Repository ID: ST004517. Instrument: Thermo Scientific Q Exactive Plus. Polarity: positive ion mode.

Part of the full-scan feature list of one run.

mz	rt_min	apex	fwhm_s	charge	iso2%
722.3446	5.36	6.3e5	4	1	-
295.1652	5.40	2.6e6	4	1	-
217.0972	5.40	1.5e6	4	1	-
329.1341	5.41	1.1e6	3	1	-
323.1698	5.44	6.7e5	4	1	-
490.2752	5.44	4.7e5	15	1	-
291.1516	5.46	5.6e5	4	2	-
223.1540	5.47	5.3e5	13	1	-
349.1829	5.49	9.5e5	4	1	-
149.0232	5.49	6.4e5	648	-	-
289.2120	5.49	5.3e5	4	1	-
632.2700	5.51	4.6e5	4	1	-
404.2487	5.53	1.2e6	8	1	-
265.1545	5.54	9.9e5	4	1	-
322.1760	5.54	9.0e5	5	1	-
284.1703	5.55	2.1e6	5	1	-
312.2014	5.55	1.1e6	5	1	-
197.1283	5.59	3.1e6	4	1	-
136.1120	5.59	2.4e6	4	1	-
386.2381	5.59	2.3e6	4	1	-
341.1804	5.59	1.7e6	3	1	-
318.2021	5.60	6.3e5	4	1	-
265.1181	5.63	2.1e6	4	1	-
462.2439	5.64	1.3e6	4	1	-
361.2330	5.66	1.0e6	5	1	-
303.1913	5.67	3.4e6	3	1	-
113.9637	5.68	9.6e5	49	-	-
318.1912	5.68	8.5e5	3	1	-
158.0964	5.68	7.4e5	6	1	-
267.1437	5.69	8.6e5	4	-	-
393.1514	5.69	5.9e5	3	1	-
302.2073	5.71	5.0e5	6	1	-
314.2171	5.72	3.1e6	6	1	2
297.1907	5.72	1.4e6	6	1	-
215.1755	5.72	9.3e5	5	1	-
342.2484	5.72	8.5e5	6	1	-
277.1580	5.74	8.0e5	4	1	-
377.2280	5.75	6.2e5	9	1	-
346.1970	5.80	5.0e5	4	1	-
250.1549	5.83	1.2e6	4	1	-
